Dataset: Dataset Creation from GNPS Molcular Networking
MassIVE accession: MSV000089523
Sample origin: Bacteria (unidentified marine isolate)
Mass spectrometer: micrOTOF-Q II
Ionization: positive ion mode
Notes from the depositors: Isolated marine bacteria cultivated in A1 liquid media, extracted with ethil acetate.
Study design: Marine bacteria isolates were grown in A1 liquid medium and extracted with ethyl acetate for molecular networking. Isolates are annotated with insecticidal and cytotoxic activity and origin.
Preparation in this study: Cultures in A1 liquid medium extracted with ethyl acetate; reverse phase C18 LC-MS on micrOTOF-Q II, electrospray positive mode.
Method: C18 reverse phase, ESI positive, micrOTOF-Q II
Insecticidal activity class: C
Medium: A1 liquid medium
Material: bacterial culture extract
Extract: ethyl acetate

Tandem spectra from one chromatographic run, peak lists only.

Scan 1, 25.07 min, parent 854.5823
	107.078 (57)
	117.085 (82)
	119.076 (76)
	121.067 (147)
	122.064 (47)
	131.066 (89)
	133.085 (225)
	147.070 (66)
	177.117 (58)
	248.224 (46)
	291.228 (219)
	292.233 (147)
	307.262 (49)
	335.262 (77)
	336.280 (82)
	498.359 (47)
	618.441 (49)
	837.550 (222)
	838.564 (999)
	839.557 (353)
	840.570 (120)
	854.581 (974)

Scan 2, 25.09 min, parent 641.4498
	268.117 (30)
	281.125 (10)
	282.134 (19)
	402.175 (20)
	415.198 (8)
	416.199 (17)
	443.350 (10)
	507.392 (247)
	508.397 (124)
	509.397 (17)
	627.436 (7)
	639.411 (25)
	641.450 (999)

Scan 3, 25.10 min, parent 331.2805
	91.048 (62)
	95.083 (308)
	105.869 (48)
	107.052 (226)
	109.099 (848)
	110.060 (198)
	113.057 (130)
	124.041 (356)
	210.200 (198)
	254.987 (55)
	269.182 (246)
	274.115 (342)
	284.193 (212)
	290.181 (82)
	292.196 (123)
	295.217 (301)
	299.086 (178)
	312.237 (280)
	313.008 (219)
	313.274 (999)
	314.274 (547)
	317.243 (404)

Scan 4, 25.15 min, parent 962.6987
	95.101 (425)
	107.086 (524)
	133.087 (485)
	152.155 (524)
	275.273 (425)
	310.233 (435)
	325.277 (445)
	354.303 (485)
	499.895 (613)
	516.279 (435)
	517.338 (524)
	529.292 (633)
	536.396 (415)
	541.374 (574)
	551.292 (693)
	562.468 (752)
	575.299 (495)
	666.133 (455)
	879.535 (435)
	928.654 (999)
	929.515 (495)
	929.688 (574)

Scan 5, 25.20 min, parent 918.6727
	96.086 (999)
	99.040 (775)
	109.065 (827)
	311.115 (637)
	335.023 (620)
	335.161 (586)
	336.130 (740)
	343.146 (706)
	357.055 (758)
	371.257 (603)
	424.308 (603)
	465.238 (740)
	477.300 (655)
	488.417 (603)
	520.200 (689)
	540.417 (792)
	605.497 (603)
	606.240 (620)
	688.459 (637)
	690.516 (810)
	807.301 (827)
	904.281 (655)

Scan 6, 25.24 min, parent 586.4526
	101.056 (67)
	154.082 (83)
	291.225 (90)
	301.144 (105)
	331.171 (55)
	343.130 (60)
	353.209 (61)
	371.234 (60)
	411.373 (64)
	412.357 (78)
	415.252 (196)
	447.256 (205)
	525.390 (71)
	533.447 (60)
	567.473 (117)
	569.424 (275)
	570.428 (183)
	571.404 (58)
	573.386 (243)
	583.340 (67)
	584.494 (999)
	586.451 (351)

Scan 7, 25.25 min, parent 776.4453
	95.081 (38)
	103.034 (33)
	109.100 (31)
	270.033 (30)
	299.256 (33)
	310.093 (32)
	316.109 (42)
	369.264 (295)
	370.267 (43)
	387.274 (999)
	388.061 (33)
	388.279 (201)
	389.263 (50)
	549.327 (47)
	579.346 (76)
	580.353 (37)
	581.368 (37)

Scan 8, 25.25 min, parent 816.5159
	108.090 (57)
	260.125 (54)
	301.203 (55)
	311.128 (77)
	348.099 (67)
	380.419 (51)
	395.262 (54)
	425.179 (56)
	429.134 (62)
	430.311 (50)
	443.109 (102)
	457.504 (51)
	490.361 (50)
	498.201 (63)
	598.891 (67)
	604.265 (50)
	691.992 (62)
	693.434 (50)
	731.503 (54)
	765.520 (83)
	799.438 (65)
	816.519 (999)

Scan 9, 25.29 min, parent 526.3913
	95.087 (222)
	105.066 (314)
	109.099 (227)
	119.084 (265)
	123.092 (238)
	313.278 (460)
	325.095 (195)
	335.235 (330)
	339.265 (306)
	353.244 (999)
	354.252 (466)
	355.263 (238)
	371.256 (880)
	372.257 (487)
	465.280 (214)
	471.345 (799)
	472.342 (279)
	506.359 (214)
	507.350 (211)
	509.370 (785)
	510.368 (265)
	524.404 (206)

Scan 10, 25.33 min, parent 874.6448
	247.103 (510)
	272.098 (595)
	273.997 (531)
	275.295 (489)
	299.264 (999)
	300.269 (691)
	343.188 (457)
	347.184 (510)
	371.285 (542)
	429.305 (829)
	447.198 (468)
	470.309 (723)
	471.374 (765)
	473.305 (542)
	492.175 (553)
	500.432 (478)
	557.302 (468)
	593.398 (542)
	755.617 (553)
	840.594 (988)
	841.609 (893)
	858.781 (478)

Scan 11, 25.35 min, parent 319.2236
	93.006 (71)
	103.047 (195)
	120.948 (33)
	128.983 (38)
	137.864 (62)
	292.742 (71)
	301.261 (128)
	303.223 (243)
	316.996 (48)
	317.108 (376)
	319.226 (999)

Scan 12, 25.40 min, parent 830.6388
	107.091 (45)
	293.146 (57)
	329.254 (52)
	339.270 (123)
	371.296 (999)
	372.299 (546)
	373.295 (113)
	389.301 (447)
	390.306 (161)
	407.317 (282)
	408.317 (249)
	409.325 (67)
	423.309 (69)
	424.335 (492)
	425.337 (298)
	426.336 (79)
	427.245 (127)
	428.259 (52)
	429.301 (142)
	795.556 (180)
	796.570 (163)
	797.593 (97)

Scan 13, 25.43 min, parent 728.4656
	111.040 (20)
	133.088 (18)
	319.220 (315)
	320.226 (129)
	321.230 (19)
	331.163 (28)
	375.195 (22)
	429.295 (99)
	430.295 (36)
	431.307 (26)
	463.241 (32)
	507.301 (23)
	591.545 (21)
	641.346 (83)
	642.341 (39)
	708.488 (46)
	709.482 (37)
	724.531 (20)
	725.513 (226)
	726.520 (104)
	726.845 (21)
	728.463 (999)

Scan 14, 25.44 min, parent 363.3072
	120.081 (113)
	134.056 (919)
	147.080 (644)
	250.895 (354)
	257.134 (500)
	260.125 (693)
	266.178 (580)
	274.206 (596)
	285.965 (483)
	287.254 (999)
	293.050 (693)
	295.188 (677)
	303.127 (838)
	318.955 (322)
	330.139 (564)
	336.198 (564)
	337.321 (113)
	344.208 (483)
	345.179 (532)
	360.105 (161)

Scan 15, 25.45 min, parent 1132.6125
	97.026 (58)
	109.025 (37)
	127.043 (73)
	127.109 (249)
	271.154 (226)
	341.194 (139)
	359.205 (999)
	360.205 (193)
	387.242 (32)
	397.268 (85)
	415.268 (471)
	416.276 (197)
	417.280 (42)
	433.283 (319)
	521.266 (62)
	577.334 (55)
	773.464 (83)
	935.494 (33)
	1132.621 (90)

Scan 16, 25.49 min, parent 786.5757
	95.067 (206)
	184.079 (164)
	294.033 (170)
	302.186 (167)
	337.305 (191)
	355.265 (155)
	389.221 (328)
	420.244 (161)
	423.301 (279)
	440.275 (158)
	459.278 (200)
	470.303 (176)
	488.339 (161)
	493.302 (170)
	513.388 (213)
	545.331 (167)
	662.521 (167)
	728.477 (325)
	751.573 (999)
	752.544 (960)
	753.551 (167)
	771.686 (173)

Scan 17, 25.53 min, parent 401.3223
	91.050 (55)
	93.068 (100)
	94.070 (62)
	107.085 (113)
	124.073 (68)
	133.052 (59)
	145.096 (62)
	151.140 (64)
	259.218 (54)
	277.218 (626)
	278.219 (248)
	295.226 (999)
	296.222 (316)
	323.250 (64)
	338.357 (53)
	339.225 (53)
	349.356 (50)
	365.317 (203)
	366.306 (141)
	367.311 (50)
	392.987 (71)
	399.269 (769)

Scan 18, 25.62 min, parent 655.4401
	99.077 (23)
	130.050 (10)
	145.114 (9)
	268.115 (13)
	283.138 (8)
	295.149 (13)
	327.265 (13)
	363.197 (9)
	365.224 (8)
	402.174 (30)
	403.191 (9)
	416.212 (9)
	427.290 (8)
	521.404 (191)
	522.411 (112)
	523.413 (22)
	533.403 (9)
	619.466 (17)
	620.495 (14)
	639.479 (13)
	653.402 (35)
	655.440 (999)

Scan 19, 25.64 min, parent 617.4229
	91.047 (233)
	95.078 (157)
	121.069 (148)
	291.226 (999)
	292.250 (164)
	313.214 (358)
	316.106 (138)
	317.245 (129)
	327.204 (224)
	335.257 (434)
	443.312 (235)
	457.320 (231)
	491.283 (431)
	492.264 (148)
	521.296 (157)
	523.416 (445)
	523.570 (150)
	525.440 (150)
	540.456 (568)
	602.406 (168)
	615.393 (314)
	617.415 (775)

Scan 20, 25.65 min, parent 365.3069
	91.055 (304)
	109.095 (313)
	126.040 (217)
	130.034 (330)
	133.099 (391)
	144.083 (313)
	277.242 (209)
	295.226 (999)
	298.225 (434)
	301.242 (330)
	305.263 (756)
	307.048 (478)
	309.898 (96)
	325.101 (339)
	333.264 (356)
	336.892 (391)
	340.933 (87)
	347.279 (460)
	349.052 (174)
	349.289 (903)
	363.255 (174)

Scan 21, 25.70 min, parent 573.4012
	91.045 (174)
	92.060 (210)
	105.067 (242)
	118.073 (205)
	133.091 (179)
	291.232 (418)
	337.250 (468)
	338.256 (287)
	355.263 (999)
	356.259 (484)
	357.277 (539)
	374.195 (181)
	427.284 (168)
	428.278 (174)
	447.243 (247)
	518.342 (218)
	519.341 (250)
	520.357 (287)
	529.379 (197)
	535.349 (231)
	537.359 (168)
	546.350 (197)

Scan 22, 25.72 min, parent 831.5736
	427.282 (999)
	428.283 (685)
	429.288 (155)
	430.288 (31)

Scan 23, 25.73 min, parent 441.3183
	93.065 (378)
	95.044 (317)
	107.076 (426)
	143.090 (238)
	159.078 (256)
	247.200 (231)
	263.201 (238)
	269.181 (238)
	274.095 (274)
	278.179 (274)
	297.158 (311)
	308.250 (341)
	311.189 (250)
	315.186 (420)
	322.143 (280)
	322.279 (256)
	324.091 (779)
	373.279 (231)
	389.149 (231)
	405.285 (323)
	425.345 (999)
	439.273 (554)

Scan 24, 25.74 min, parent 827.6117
	337.250 (32)
	355.256 (38)
	356.258 (62)
	387.286 (47)
	388.300 (37)
	422.333 (89)
	423.309 (720)
	424.310 (591)
	425.309 (65)
	427.282 (999)
	428.281 (52)

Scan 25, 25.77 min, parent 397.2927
	91.043 (666)
	97.064 (506)
	98.099 (999)
	99.056 (654)
	101.095 (641)
	146.055 (382)
	257.180 (456)
	259.208 (518)
	269.162 (395)
	271.173 (555)
	281.261 (432)
	285.058 (456)
	291.183 (555)
	299.147 (333)
	299.310 (456)
	332.171 (493)
	334.313 (518)
	337.240 (407)
	352.337 (419)
	361.260 (604)
	382.230 (382)
	395.328 (715)

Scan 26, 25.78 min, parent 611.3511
	107.095 (11)
	110.077 (17)
	119.083 (12)
	283.223 (12)
	311.061 (13)
	316.122 (18)
	331.229 (18)
	350.063 (12)
	353.253 (14)
	354.208 (11)
	357.310 (12)
	422.279 (13)
	431.352 (31)
	432.336 (18)
	543.385 (16)
	548.211 (15)
	578.569 (13)
	594.366 (12)
	608.424 (14)
	609.301 (14)
	609.391 (12)
	611.356 (999)

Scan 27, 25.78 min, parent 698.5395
	107.079 (32)
	109.096 (74)
	123.121 (46)
	127.036 (51)
	293.204 (30)
	325.116 (65)
	341.303 (652)
	342.306 (133)
	359.315 (999)
	360.323 (190)
	371.268 (34)
	381.331 (34)
	415.262 (64)
	416.241 (42)
	423.297 (74)
	427.290 (35)
	428.273 (41)
	630.480 (33)
	663.507 (440)
	664.504 (229)
	665.501 (72)
	698.537 (323)

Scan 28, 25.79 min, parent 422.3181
	91.050 (44)
	95.084 (73)
	97.065 (34)
	105.069 (69)
	107.080 (102)
	109.069 (48)
	119.082 (79)
	121.100 (38)
	313.222 (35)
	319.236 (83)
	320.242 (42)
	337.255 (284)
	338.246 (89)
	355.263 (678)
	356.270 (220)
	357.266 (43)
	369.280 (486)
	370.282 (168)
	371.269 (70)
	387.288 (999)
	388.295 (181)
	420.302 (55)

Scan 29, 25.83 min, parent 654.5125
	109.114 (71)
	283.165 (54)
	293.278 (53)
	309.195 (56)
	313.102 (50)
	316.117 (114)
	321.144 (185)
	324.269 (57)
	343.137 (90)
	371.232 (375)
	372.224 (153)
	381.338 (80)
	423.277 (53)
	439.299 (54)
	521.388 (70)
	531.424 (68)
	575.459 (60)
	619.476 (999)
	620.468 (359)
	621.480 (159)
	652.463 (64)
	654.513 (311)

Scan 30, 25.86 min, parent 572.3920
	119.084 (38)
	337.256 (35)
	355.264 (999)
	356.266 (237)
	357.269 (41)
	373.275 (215)
	374.278 (70)
	519.343 (47)
	572.393 (98)

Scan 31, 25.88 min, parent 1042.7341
	323.270 (88)
	459.323 (526)
	460.326 (273)
	461.331 (50)
	477.335 (292)
	478.338 (111)
	530.382 (999)
	531.386 (397)
	532.390 (78)
	535.326 (42)
	1042.728 (32)

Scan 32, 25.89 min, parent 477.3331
	91.057 (183)
	105.073 (264)
	107.082 (159)
	109.099 (113)
	119.078 (103)
	128.056 (105)
	145.100 (101)
	153.988 (115)
	295.254 (107)
	298.084 (97)
	321.156 (132)
	323.273 (340)
	343.131 (223)
	354.293 (105)
	365.236 (220)
	371.257 (146)
	422.256 (109)
	435.982 (107)
	459.327 (999)
	460.325 (348)
	461.332 (120)
	475.314 (272)

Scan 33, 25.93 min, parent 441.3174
	93.065 (346)
	107.095 (413)
	109.119 (323)
	269.179 (300)
	271.133 (383)
	280.131 (323)
	283.134 (293)
	291.227 (293)
	292.255 (300)
	309.107 (631)
	315.055 (346)
	315.183 (999)
	323.016 (308)
	324.102 (601)
	327.219 (300)
	335.246 (323)
	380.381 (413)
	397.343 (413)
	423.278 (548)
	425.233 (293)
	438.486 (338)
	439.282 (639)

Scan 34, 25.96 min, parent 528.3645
	105.071 (44)
	107.085 (38)
	321.254 (52)
	339.267 (205)
	340.273 (45)
	457.309 (70)
	459.327 (31)
	475.321 (999)
	476.325 (387)
	477.328 (88)
	528.368 (411)

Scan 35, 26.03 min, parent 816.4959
	111.116 (33)
	295.302 (78)
	296.301 (54)
	457.350 (999)
	458.355 (741)
	459.355 (164)

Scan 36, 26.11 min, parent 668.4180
	95.082 (65)
	97.027 (89)
	109.028 (36)
	109.105 (64)
	127.036 (59)
	316.107 (36)
	365.267 (70)
	383.276 (275)
	384.279 (87)
	401.288 (134)
	423.299 (55)
	453.323 (381)
	454.319 (130)
	471.329 (999)
	472.336 (273)
	473.354 (57)
	589.424 (212)
	590.437 (46)

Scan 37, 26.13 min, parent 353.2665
	93.063 (494)
	95.044 (360)
	103.055 (999)
	119.080 (443)
	121.069 (752)
	121.965 (319)
	128.064 (381)
	283.032 (402)
	296.299 (412)
	305.060 (309)
	307.215 (494)
	310.301 (309)
	313.086 (371)
	319.249 (865)
	326.286 (371)
	330.705 (134)
	335.153 (257)
	335.272 (515)
	337.218 (412)
	337.874 (216)
	338.239 (113)
	338.807 (154)

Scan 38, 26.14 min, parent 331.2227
	91.054 (25)
	92.068 (25)
	93.082 (16)
	95.083 (61)
	105.029 (24)
	107.078 (24)
	109.099 (24)
	111.115 (27)
	115.052 (36)
	117.064 (17)
	120.080 (17)
	121.099 (15)
	135.119 (32)
	176.009 (19)
	229.903 (13)
	260.270 (22)
	294.301 (7)
	297.133 (21)
	313.269 (63)
	317.217 (9)
	331.220 (999)

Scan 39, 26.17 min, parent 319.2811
	91.047 (447)
	105.072 (850)
	109.095 (631)
	117.068 (368)
	131.080 (719)
	133.104 (999)
	255.202 (263)
	256.216 (193)
	266.199 (272)
	283.209 (648)
	290.997 (333)
	291.140 (158)
	301.228 (324)
	302.222 (394)

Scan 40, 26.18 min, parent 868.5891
	111.038 (652)
	305.996 (473)
	308.320 (463)
	372.224 (505)
	390.291 (431)
	417.295 (379)
	419.287 (431)
	423.301 (999)
	443.312 (379)
	480.092 (505)
	490.397 (389)
	498.424 (505)
	562.921 (610)
	593.145 (410)
	699.763 (410)
	735.390 (999)
	736.397 (662)
	744.436 (463)
	755.441 (442)
	836.376 (526)
	852.589 (673)
	855.599 (894)

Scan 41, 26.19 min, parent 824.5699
	95.043 (57)
	99.063 (62)
	107.085 (61)
	234.071 (72)
	261.223 (97)
	262.225 (100)
	294.177 (71)
	305.251 (174)
	331.264 (58)
	371.240 (92)
	375.248 (97)
	423.314 (253)
	424.306 (141)
	495.396 (57)
	529.346 (83)
	614.345 (97)
	673.343 (66)
	691.344 (169)
	807.536 (177)
	808.546 (241)
	809.538 (110)
	824.564 (999)

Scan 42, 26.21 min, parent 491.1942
	142.065 (13)
	280.092 (13)
	281.103 (9)
	282.115 (12)
	290.123 (21)
	308.097 (10)
	309.104 (12)
	324.089 (19)
	325.095 (14)
	340.118 (16)
	341.126 (82)
	342.131 (8)
	385.116 (250)
	386.118 (38)
	399.135 (47)
	400.138 (90)
	401.140 (11)
	402.155 (8)
	491.195 (999)

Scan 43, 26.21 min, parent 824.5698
	169.103 (60)
	261.223 (104)
	262.209 (71)
	265.175 (56)
	291.162 (55)
	303.128 (61)
	305.248 (70)
	316.103 (69)
	373.223 (54)
	423.314 (165)
	424.305 (129)
	529.357 (92)
	537.477 (63)
	691.350 (188)
	709.181 (64)
	725.429 (54)
	786.212 (59)
	807.574 (88)
	808.546 (359)
	809.568 (56)
	809.676 (72)
	824.569 (999)

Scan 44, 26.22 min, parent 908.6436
	109.078 (884)
	113.052 (653)
	121.056 (903)
	130.043 (884)
	269.115 (999)
	305.241 (749)
	348.124 (653)
	359.228 (845)
	364.137 (941)
	369.325 (749)
	405.194 (788)
	437.328 (999)
	448.271 (692)
	484.130 (634)
	506.272 (749)
	513.799 (980)
	556.352 (692)
	565.379 (749)
	600.334 (749)
	627.197 (711)
	663.284 (711)
	792.511 (807)

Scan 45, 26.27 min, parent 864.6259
	123.111 (593)
	255.104 (651)
	307.181 (685)
	316.117 (558)
	341.366 (999)
	342.304 (767)
	344.128 (569)
	352.185 (534)
	355.271 (871)
	356.265 (825)
	386.116 (523)
	391.242 (523)
	395.243 (581)
	461.108 (546)
	467.270 (627)
	511.330 (534)
	514.243 (616)
	547.330 (662)
	605.548 (534)
	641.919 (581)
	849.611 (859)
	851.554 (883)

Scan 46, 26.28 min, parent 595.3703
	103.049 (104)
	105.067 (999)
	106.071 (119)
	267.184 (35)
	301.162 (33)
	315.154 (89)
	316.185 (41)
	329.183 (54)
	354.231 (46)
	357.286 (64)
	373.211 (44)
	417.267 (35)
	419.226 (38)
	477.270 (36)
	575.392 (119)
	592.416 (76)
	593.383 (55)
	595.378 (387)

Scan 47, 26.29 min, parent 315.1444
	105.064 (99)
	117.003 (42)
	119.073 (100)
	123.031 (99)
	131.033 (97)
	132.056 (73)
	136.057 (42)
	176.095 (64)
	251.246 (89)
	255.208 (62)
	279.234 (68)
	283.927 (41)
	284.086 (172)
	285.099 (70)
	296.119 (48)
	299.210 (91)
	299.879 (72)
	300.263 (66)
	302.096 (102)
	313.264 (176)
	313.360 (145)
	315.149 (999)

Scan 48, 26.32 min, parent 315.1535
	95.084 (58)
	97.097 (40)
	104.959 (39)
	106.039 (81)
	246.228 (45)
	254.060 (39)
	260.098 (70)
	263.229 (94)
	278.798 (36)
	279.230 (44)
	282.947 (29)
	284.081 (94)
	285.099 (50)
	285.215 (39)
	297.700 (86)
	298.302 (63)
	299.187 (61)
	300.258 (60)
	303.116 (39)
	312.048 (26)
	313.193 (81)
	315.153 (999)

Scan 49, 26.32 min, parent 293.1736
	93.025 (220)
	111.030 (92)
	115.970 (71)
	121.033 (999)
	122.030 (52)
	123.115 (67)
	136.115 (31)
	149.023 (550)
	150.026 (161)
	151.021 (54)
	156.989 (69)
	167.032 (105)
	275.115 (88)
	291.164 (63)
	291.229 (59)

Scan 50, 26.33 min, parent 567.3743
	91.047 (70)
	95.081 (93)
	105.067 (89)
	117.071 (70)
	139.078 (73)
	315.167 (76)
	354.254 (66)
	355.278 (154)
	357.276 (999)
	358.271 (152)
	358.350 (61)
	371.249 (313)
	372.249 (100)
	373.265 (136)
	389.252 (64)
	415.326 (88)
	486.333 (109)
	513.405 (63)
	532.342 (104)
	533.329 (80)
	553.434 (218)
	565.327 (162)

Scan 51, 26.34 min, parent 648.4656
	107.076 (37)
	277.219 (90)
	278.204 (59)
	291.229 (57)
	299.177 (66)
	321.249 (40)
	333.231 (57)
	335.253 (40)
	343.108 (38)
	357.136 (39)
	357.233 (39)
	400.234 (39)
	459.284 (49)
	505.318 (39)
	555.379 (68)
	613.432 (74)
	630.434 (43)
	631.443 (545)
	632.450 (210)
	633.443 (56)
	646.419 (72)
	648.466 (999)

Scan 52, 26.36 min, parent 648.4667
	105.063 (49)
	121.073 (31)
	133.095 (64)
	261.224 (39)
	277.219 (70)
	299.181 (37)
	305.244 (73)
	349.264 (44)
	357.281 (45)
	403.240 (31)
	455.335 (53)
	459.285 (41)
	460.273 (49)
	487.287 (35)
	491.291 (43)
	555.393 (61)
	631.436 (427)
	632.445 (117)
	633.412 (35)
	645.501 (56)
	646.418 (61)
	648.464 (999)

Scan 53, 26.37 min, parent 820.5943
	95.080 (61)
	118.073 (65)
	299.139 (66)
	339.273 (67)
	340.229 (74)
	347.188 (69)
	423.308 (416)
	453.341 (73)
	483.175 (62)
	495.520 (64)
	499.339 (61)
	529.325 (200)
	577.314 (112)
	622.410 (87)
	691.621 (64)
	724.524 (64)
	731.271 (66)
	803.561 (289)
	804.579 (410)
	805.606 (74)
	807.543 (295)
	820.594 (999)

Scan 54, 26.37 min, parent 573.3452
	98.052 (31)
	103.057 (83)
	105.069 (999)
	106.074 (108)
	131.082 (35)
	315.155 (51)
	355.266 (48)
	367.196 (39)
	372.229 (33)
	373.218 (34)
	385.208 (63)
	542.173 (35)
	553.425 (63)
	570.429 (63)
	571.288 (30)
	571.426 (46)
	573.338 (100)

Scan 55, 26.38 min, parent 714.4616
	95.083 (118)
	96.080 (33)
	97.028 (46)
	109.091 (38)
	110.055 (39)
	305.745 (30)
	307.253 (36)
	316.125 (34)
	355.304 (54)
	373.332 (104)
	423.310 (204)
	425.321 (302)
	426.325 (78)
	443.337 (999)
	444.342 (342)
	445.346 (127)
	525.375 (30)
	584.424 (32)
	633.444 (111)
	679.410 (33)
	712.406 (36)

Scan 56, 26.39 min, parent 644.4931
	133.084 (103)
	279.168 (44)
	283.185 (43)
	305.233 (51)
	309.182 (39)
	349.277 (35)
	353.200 (38)
	367.225 (33)
	378.710 (32)
	411.365 (44)
	412.359 (76)
	415.253 (35)
	423.313 (50)
	459.276 (999)
	460.284 (245)
	461.283 (33)
	589.416 (47)
	627.466 (73)
	628.450 (71)
	631.434 (200)
	642.503 (36)
	644.489 (719)

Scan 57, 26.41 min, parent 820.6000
	97.033 (39)
	109.098 (39)
	133.083 (62)
	269.153 (39)
	278.088 (36)
	300.089 (47)
	355.051 (36)
	371.203 (38)
	423.307 (263)
	508.811 (41)
	529.326 (104)
	531.289 (53)
	583.445 (39)
	635.409 (44)
	690.349 (40)
	803.576 (159)
	804.579 (114)
	805.564 (85)
	806.582 (53)
	807.556 (70)
	816.720 (40)
	820.601 (999)

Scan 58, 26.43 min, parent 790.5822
	103.044 (75)
	105.063 (53)
	133.128 (54)
	290.208 (98)
	291.210 (70)
	309.219 (52)
	378.071 (55)
	379.305 (51)
	397.362 (43)
	423.304 (54)
	445.308 (44)
	463.323 (55)
	646.448 (46)
	669.376 (78)
	693.444 (48)
	694.442 (50)
	729.086 (54)
	773.537 (226)
	773.911 (48)
	774.560 (162)
	775.541 (76)
	790.577 (999)

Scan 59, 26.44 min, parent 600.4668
	105.068 (111)
	133.082 (54)
	270.281 (76)
	272.032 (50)
	327.244 (70)
	339.258 (49)
	371.221 (109)
	383.284 (62)
	397.235 (109)
	411.343 (157)
	415.253 (999)
	416.249 (182)
	419.021 (48)
	435.268 (99)
	443.264 (61)
	447.260 (97)
	565.380 (93)
	583.447 (188)
	584.455 (71)
	587.423 (207)
	598.302 (82)
	598.508 (58)

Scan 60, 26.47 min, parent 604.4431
	91.052 (101)
	277.212 (85)
	291.230 (197)
	303.220 (65)
	305.249 (124)
	313.200 (59)
	321.245 (59)
	335.262 (76)
	350.283 (64)
	359.211 (71)
	399.241 (68)
	415.260 (60)
	443.262 (126)
	447.253 (289)
	448.249 (65)
	511.358 (163)
	569.408 (67)
	587.408 (812)
	588.409 (281)
	589.418 (150)
	602.371 (62)
	604.441 (999)

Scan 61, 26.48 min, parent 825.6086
	97.062 (41)
	271.205 (33)
	272.211 (30)
	367.293 (54)
	383.102 (84)
	395.294 (71)
	396.295 (68)
	413.306 (999)
	414.306 (721)
	415.132 (83)
	415.302 (144)
	416.137 (37)

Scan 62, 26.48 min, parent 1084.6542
	105.068 (584)
	133.081 (58)
	251.142 (59)
	269.147 (51)
	307.251 (69)
	327.163 (74)
	329.190 (361)
	330.180 (56)
	354.193 (48)
	373.221 (48)
	413.299 (53)
	433.252 (59)
	435.276 (82)
	520.208 (53)
	523.948 (55)
	673.358 (62)
	674.343 (82)
	676.119 (54)
	684.308 (53)
	692.325 (50)
	1068.611 (49)
	1084.655 (999)

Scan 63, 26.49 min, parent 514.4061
	91.048 (46)
	101.081 (23)
	111.118 (25)
	269.175 (40)
	291.239 (55)
	327.210 (26)
	331.248 (29)
	343.246 (40)
	355.247 (29)
	361.277 (37)
	383.327 (25)
	385.107 (35)
	399.129 (33)
	400.135 (130)
	414.307 (25)
	435.266 (39)
	481.360 (25)
	496.399 (95)
	497.410 (53)
	499.344 (67)
	512.241 (40)
	514.409 (999)
